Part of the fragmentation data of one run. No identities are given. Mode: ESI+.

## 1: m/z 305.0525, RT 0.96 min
56.9652,14.5 / 133.0177,33.5 / 151.0283,23.1 / 177.0439,100.0 / 192.0083,35.4 / 195.0540,23.1 / 219.0320,35.3 / 222.0195,61.2 / 235.0861,30.1 / 235.9982,27.0 / 247.0474,59.4 / 261.0643,14.9 / 273.0948,34.5 / 305.0548,99.7

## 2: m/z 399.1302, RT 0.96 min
257.0838,2.9 / 305.1571,100.0 / 306.1622,4.5 / 335.1688,12.9 / 399.1296,13.4

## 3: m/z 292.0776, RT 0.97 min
56.9653,17.9 / 133.0174,60.0 / 151.0280,33.0 / 163.0280,14.8 / 177.0437,100.0 / 178.0468,10.7 / 195.0544,20.4 / 203.0591,15.0 / 207.0547,21.0 / 221.0701,58.6 / 233.0695,15.2 / 247.0854,22.9 / 249.0421,16.1 / 265.0959,13.5

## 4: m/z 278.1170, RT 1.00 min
219.1109,7.5 / 259.1155,100.0 / 260.1189,25.3 / 278.1188,28.6

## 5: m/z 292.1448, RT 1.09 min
133.0172,2.7 / 259.1155,100.0 / 260.1188,22.6 / 273.0950,15.0 / 292.1450,36.1

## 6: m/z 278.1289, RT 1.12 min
191.0019,2.9 / 259.1155,100.0 / 260.1190,22.9 / 278.1298,19.9

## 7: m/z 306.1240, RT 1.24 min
174.9204,2.3 / 215.0909,2.7 / 217.1051,53.5 / 218.1092,8.5 / 219.2164,2.0 / 230.9476,2.2 / 231.0846,18.4 / 273.0945,100.0 / 274.0984,27.9 / 306.1241,25.3

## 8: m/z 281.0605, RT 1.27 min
86.0602,93.0 / 87.0443,35.9 / 87.1052,3.6 / 253.0661,4.8 / 281.0612,100.0

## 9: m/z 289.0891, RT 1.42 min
59.9205,2.0 / 59.9372,1.8 / 96.0462,2.3 / 145.0221,2.1 / 163.1808,2.6 / 229.0523,9.7 / 231.0847,13.9 / 276.8311,2.1 / 289.0902,100.0

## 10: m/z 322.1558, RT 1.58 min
163.0285,4.5 / 207.0543,4.2 / 233.0701,4.2 / 251.0805,3.4 / 277.0951,3.7 / 303.1416,100.0 / 304.1451,32.9 / 322.1578,15.5

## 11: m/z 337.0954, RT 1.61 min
179.0005,15.1 / 204.0200,3.2 / 205.0160,32.7 / 222.0188,4.9 / 223.0251,3.4 / 248.0345,18.0 / 249.0423,46.4 / 263.0575,49.4 / 264.0619,5.9 / 275.0582,4.1 / 292.0591,3.6 / 293.0680,45.1 / 294.0716,3.7 / 337.0946,100.0

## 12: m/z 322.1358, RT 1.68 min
119.0019,5.3 / 163.0280,19.4 / 181.0384,4.2 / 189.0434,11.7 / 207.0546,27.1 / 208.0575,4.1 / 233.0701,28.0 / 234.0736,5.2 / 251.0806,15.7 / 277.0961,30.2 / 278.1007,6.2 / 303.1415,100.0 / 304.1451,28.3 / 322.1317,18.7

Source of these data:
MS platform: Q Exactive
Run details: run type: blank; method: C18 RP-UHPLC Q Exactive positive
Title: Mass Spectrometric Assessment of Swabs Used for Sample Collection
